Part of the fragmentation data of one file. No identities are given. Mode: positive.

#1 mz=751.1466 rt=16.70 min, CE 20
352.073:999 396.062:706 322.063:369 438.074:327 456.084:306 382.083:205 321.064:171 254.071:159 296.071:147 323.074:117 351.074:113 280.052:99 264.020:90 318.053:78 395.066:58 178.225:58 364.072:51 282.030:49 437.077:46 179.087:45 518.389:43 412.010:43

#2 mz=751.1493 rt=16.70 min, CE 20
396.062:999 322.062:530 352.072:420 382.083:361 438.073:225 321.064:198 456.083:170 323.075:156 264.019:146 280.051:89 254.071:86 296.071:81 395.064:75 364.072:63 394.083:52 236.061:40 351.074:39 437.077:38 318.051:36 340.071:32 580.802:32 116.861:30

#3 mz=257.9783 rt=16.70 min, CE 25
194.017:999 62.982:471 125.935:353 166.023:245 257.979:224 155.033:66 126.943:49 95.085:23

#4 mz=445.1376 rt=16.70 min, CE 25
269.106:999 269.137:517 229.074:406 287.116:262 253.074:260 404.088:188 235.063:136 178.228:128 399.084:113 318.118:100 402.073:94 267.090:88 377.101:84 430.114:82 417.092:77 403.128:77 385.117:72 270.113:70 233.047:67 287.059:65 309.113:64 251.058:61

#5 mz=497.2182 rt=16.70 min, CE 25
283.133:999 497.217:934 265.123:784 453.227:374 321.111:293 327.123:280 309.112:206 284.093:97 301.144:87 178.229:86 321.168:71 455.046:68 293.096:59 411.041:59 274.035:58 406.303:56 61.058:55 69.928:53 394.074:49 278.176:46

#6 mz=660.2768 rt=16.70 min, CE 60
176.071:999 161.047:273 171.081:46 422.960:31 61.044:30 50.055:29 493.289:29 216.950:29 178.199:29 51.070:29 98.969:28 301.152:28 310.808:28 214.253:26 358.107:26 220.144:24

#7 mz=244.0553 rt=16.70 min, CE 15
226.181:999 203.034:873 185.023:183 221.046:174 237.103:158 226.108:138 208.170:125 202.997:113 198.136:92 226.087:89 115.914:85 195.045:84 67.913:80 188.065:80 137.029:78 147.925:74 221.012:74 81.067:70 102.050:59

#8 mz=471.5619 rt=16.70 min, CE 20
296.071:999 295.203:163 297.073:71 295.152:45 352.998:35 295.186:27 178.911:26 206.134:26 169.135:25 341.036:25 217.158:24 437.144:23 136.182:23 296.207:23 136.076:23 66.920:21

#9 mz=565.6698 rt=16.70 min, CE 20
296.070:999 377.091:323 437.112:227 297.073:82 159.117:44 363.144:43 378.095:43 89.060:36 333.102:34 419.101:33 133.086:33 438.115:24 548.336:24 400.129:20

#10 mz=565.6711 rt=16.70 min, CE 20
296.070:999 377.091:332 437.111:157 297.073:93 333.101:40 548.336:31 400.129:31 419.101:31 438.116:30 133.086:28 89.060:25 363.143:24 378.095:23 177.112:23

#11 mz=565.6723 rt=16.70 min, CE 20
296.071:999 377.092:319 437.113:204 548.338:61 297.074:50 378.095:38 333.103:37 363.144:35 520.261:35 133.086:34 419.104:32 56.027:30 365.263:30 262.277:30 389.872:27 234.197:26

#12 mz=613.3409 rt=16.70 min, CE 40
613.341:999

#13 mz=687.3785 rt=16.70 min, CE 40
687.378:999 283.133:126 265.122:71 70.065:67 637.980:60 342.832:59 174.892:59 464.315:59 476.042:57 78.951:56 335.768:56 78.078:55 213.751:52 293.849:52 85.866:52 571.643:52 523.869:51 427.101:51 259.087:50 103.113:41

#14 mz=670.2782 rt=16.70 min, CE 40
114.067:999 271.132:91 318.109:63 270.125:60 275.151:53 181.098:52 665.517:51 250.199:49 50.925:47 115.102:46 149.915:45 119.150:43 119.913:42 605.329:35 59.917:31 117.984:30 60.898:27 190.198:26

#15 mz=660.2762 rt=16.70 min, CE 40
176.070:999 126.091:51 291.171:40 171.080:38 161.047:29 178.225:25 166.087:23

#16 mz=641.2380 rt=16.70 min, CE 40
641.238:999 367.135:98 323.108:91 275.048:86 319.074:66 363.100:64 279.082:55 287.146:49 411.161:37 543.240:36 315.130:34 283.112:30 317.856:29 581.437:28 203.950:25 418.980:25 201.833:24 392.834:23 243.119:22 466.556:22 170.197:22 106.849:22

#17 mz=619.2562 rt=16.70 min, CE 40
619.256:999 561.251:950 178.215:45 103.039:38 207.044:36 283.096:33 575.266:31 543.241:28 240.105:27 305.078:26 385.270:25 377.399:25 347.114:25 55.921:24 150.984:24 119.093:24 264.998:24 350.938:24 547.523:23

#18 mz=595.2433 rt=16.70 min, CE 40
240.068:999 299.106:875 281.095:743 257.095:379 157.990:153 282.080:136 141.995:109 283.133:103 160.006:101 186.021:95 214.053:73 196.043:66 480.770:61 417.373:49 478.757:49 85.929:48 217.040:45 92.951:45 68.027:44 248.953:44 390.183:44 306.746:43

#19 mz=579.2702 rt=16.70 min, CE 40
283.133:999 265.122:917 114.066:131 216.090:111 351.159:105 198.080:91 284.116:91 160.029:85 224.096:80 116.002:78 142.018:72 385.199:72 301.143:70 102.869:68 433.769:65 454.368:65 350.177:64 245.069:64 224.258:63 89.075:62 545.845:61 466.665:61

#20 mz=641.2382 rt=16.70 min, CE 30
641.238:999 178.225:31 315.130:23 117.912:16 196.968:15 220.879:15 179.000:14 253.246:14 286.354:14 499.140:13 125.062:11 169.070:10 59.925:8

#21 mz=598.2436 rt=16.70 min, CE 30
284.094:999 302.104:306 283.095:153 199.041:107 178.227:57 171.009:46 197.025:33 175.004:29 189.019:23

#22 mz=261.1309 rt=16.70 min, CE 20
261.131:999

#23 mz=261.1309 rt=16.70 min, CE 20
261.131:999

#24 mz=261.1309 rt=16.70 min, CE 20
261.131:999

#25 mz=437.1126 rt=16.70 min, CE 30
303.090:999 279.090:318 377.091:267 321.101:249 275.096:104 178.225:90 235.100:89 297.101:74 263.059:57 261.077:48 261.111:48 293.105:35 333.101:34 303.111:33 112.090:33 194.066:30 389.770:28 411.066:28 120.956:27 331.670:27 180.209:26 161.914:25

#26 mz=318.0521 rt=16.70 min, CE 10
318.052:999 318.228:27 318.173:19

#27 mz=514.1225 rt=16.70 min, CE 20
296.070:999 377.091:271 437.112:190 297.074:94 378.095:35 419.102:32 333.101:31 438.116:26

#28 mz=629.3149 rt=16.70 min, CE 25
629.314:999 277.096:7

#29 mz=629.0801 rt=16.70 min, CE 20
352.028:999 629.080:624 334.017:253 533.048:200 255.995:155 370.039:117 481.549:69 274.006:55 551.059:38 296.070:34 343.022:34 375.044:28 482.050:27 237.985:27

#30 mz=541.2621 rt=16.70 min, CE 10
541.262:999 540.271:12

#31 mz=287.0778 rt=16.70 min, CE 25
155.033:999 287.078:167 85.028:62

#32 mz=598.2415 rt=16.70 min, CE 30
284.093:999 302.104:385 283.095:179 199.040:111 197.025:46 217.051:41 189.020:40 171.009:35 472.171:29 301.106:26 325.120:24 175.004:22

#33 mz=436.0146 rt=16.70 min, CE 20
315.031:999 349.036:380 371.012:282 389.982:278 331.025:271 412.998:261 353.001:259 394.987:169 371.972:150 326.020:128 413.033:127 292.014:89 271.040:71 333.041:66 389.022:64 395.022:62 353.961:60 334.990:50 308.009:38 356.058:24 348.982:22 354.003:21

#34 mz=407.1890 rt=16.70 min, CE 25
407.189:999 231.100:59 349.184:45 231.064:31

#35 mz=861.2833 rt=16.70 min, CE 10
431.145:999 237.102:461 255.113:105 432.148:38

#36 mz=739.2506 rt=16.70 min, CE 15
563.218:999 739.250:336 469.092:293 485.066:271 487.103:222 519.227:58 237.102:54 516.155:46 476.223:43 487.064:43 271.166:37 721.236:34

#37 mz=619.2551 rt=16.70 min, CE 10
619.255:999

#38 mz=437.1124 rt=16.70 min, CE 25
303.090:999 377.091:900 279.090:310 321.101:307 297.101:124 261.111:71 333.101:61 261.050:55 261.078:52 389.091:43 118.972:43 261.146:42 263.059:42 275.095:37 235.100:26 178.993:24 261.196:22 171.081:21 437.111:21

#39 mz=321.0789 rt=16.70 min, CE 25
276.021:999

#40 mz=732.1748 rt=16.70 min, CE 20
377.091:999 437.112:497 333.101:99 419.102:72 279.090:64 303.091:64 389.091:51 296.070:45 318.052:40 321.101:39

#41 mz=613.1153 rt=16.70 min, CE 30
318.052:999

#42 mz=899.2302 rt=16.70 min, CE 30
311.070:999 381.076:314 469.092:310 329.081:289 353.081:265 365.081:228 293.060:224 487.102:196 194.096:136 409.071:130 339.065:82 393.076:70 367.096:69 237.102:58 405.076:50 389.081:49 425.102:43 321.054:39 312.073:38 407.092:34 367.060:30 346.075:29

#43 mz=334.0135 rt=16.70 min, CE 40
224.021:999 180.032:509 178.016:491 196.027:449 198.042:418 206.011:379 242.031:200 56.965:138 287.983:111 208.027:89 160.006:54 132.043:33 188.000:26

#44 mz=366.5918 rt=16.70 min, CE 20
296.070:999 303.091:223 177.128:163 159.117:158 297.074:107 321.123:92 321.101:91 160.120:76 359.080:61 198.022:53 279.091:45 136.076:41 188.082:33 297.101:31 304.095:24 161.124:23

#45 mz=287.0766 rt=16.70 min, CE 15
155.033:999 287.077:919

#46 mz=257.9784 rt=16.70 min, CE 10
194.017:999 257.978:473 62.982:293 125.935:153 166.023:142 126.943:61 155.033:37

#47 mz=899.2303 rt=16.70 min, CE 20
469.092:999 487.103:695 723.197:228 237.102:139 311.070:96 409.070:82 353.081:62 365.081:61 194.096:52 381.076:41 329.081:38 425.102:33 443.112:32 547.166:31 367.096:28 339.065:27 277.094:24 389.082:23 238.105:23 470.095:21

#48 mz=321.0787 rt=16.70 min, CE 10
321.078:999 276.021:907

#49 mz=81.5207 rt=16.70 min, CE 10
56.965:999 79.018:927 70.013:154 79.054:37 54.034:35

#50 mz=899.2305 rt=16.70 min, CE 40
311.071:999 293.060:325 329.081:292 194.097:273 381.076:177 268.065:133 353.081:96 365.081:62 339.066:49 321.055:43 250.054:42 286.075:33 393.076:33 335.070:30 237.102:27 170.997:26 334.087:25 152.986:25

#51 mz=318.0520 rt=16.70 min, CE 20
318.052:999 318.228:18 318.160:11

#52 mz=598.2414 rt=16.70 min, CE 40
284.093:999 199.040:540 197.025:448 302.104:419 189.020:398 171.009:395 283.095:276 175.004:238 160.988:189 217.051:160 215.035:115 239.071:84 156.993:82 241.087:77 213.019:67 228.030:67 185.025:66 183.009:56 213.054:40 142.977:40 198.042:36 144.993:35

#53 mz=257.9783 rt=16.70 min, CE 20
194.017:999 257.979:421 62.982:297 125.935:186 166.023:128 126.943:50 155.033:39

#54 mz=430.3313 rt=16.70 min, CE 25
430.331:999 236.172:38 255.156:34 269.106:23 170.059:21 235.168:20 403.128:15 254.183:11 389.112:11 314.044:9 102.089:8 218.161:8 254.117:7 273.100:7 255.100:7 253.178:7 329.090:7 231.089:6 237.147:6 249.100:6 141.016:6 255.119:5

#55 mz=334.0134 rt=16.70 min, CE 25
287.983:999 224.021:666 305.993:352 206.011:243 269.972:192 242.032:116 180.032:41 196.027:38 310.998:28 178.016:22

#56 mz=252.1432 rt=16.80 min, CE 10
228.913:999 252.144:868 183.130:727 210.903:418 243.138:250 246.924:151 105.001:136 249.958:135 229.016:126 88.039:109 122.027:103 162.106:100 122.058:87 147.081:74 229.037:68 63.037:66 118.845:61 166.086:59 131.005:57 211.025:55 57.951:55 208.936:50

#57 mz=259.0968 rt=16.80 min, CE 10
259.096:999 236.023:23 254.033:17 241.123:10 216.950:8 241.087:7 241.999:6 181.086:6 130.843:5 219.754:5 241.159:5 88.076:5

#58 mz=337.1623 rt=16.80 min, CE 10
337.162:999 178.225:57 146.875:19 95.086:19 113.045:17 140.053:16 77.922:16 90.002:10 84.006:10 132.922:9 53.932:9

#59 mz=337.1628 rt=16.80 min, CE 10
337.162:999 314.070:29 291.053:15 309.064:14 332.080:14 233.256:11 296.067:11 319.120:11 312.106:11 103.938:10 331.916:10 220.810:9

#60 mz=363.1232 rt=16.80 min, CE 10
363.121:999 159.117:108 345.205:85 335.117:73 178.225:51 177.872:43 198.077:42 210.974:42 65.016:40 244.735:40 319.973:40 265.218:38 346.061:35 76.932:33 119.075:30 86.118:28 141.090:23 101.055:22 51.983:21

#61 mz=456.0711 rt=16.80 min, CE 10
456.071:999 366.076:566 340.060:273 415.091:193 341.067:95 353.068:86 367.078:73 368.055:65 279.156:47 370.071:44 382.071:37 366.113:35 352.060:23 397.058:23 369.060:22 415.237:17 416.015:16 316.059:15 263.127:14

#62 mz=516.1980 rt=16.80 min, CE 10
516.198:999 340.167:17 243.733:17 234.869:16 268.865:16 273.912:15 159.010:15 440.263:15 225.182:15 189.784:15 140.875:15 145.157:15

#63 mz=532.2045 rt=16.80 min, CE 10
532.204:999 122.027:265 515.180:66 411.185:55 509.541:36 84.072:32 71.024:32 326.361:31 338.885:30 495.344:30 351.040:24 159.055:18 135.905:18

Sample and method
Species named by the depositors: Homo sapiens
Study: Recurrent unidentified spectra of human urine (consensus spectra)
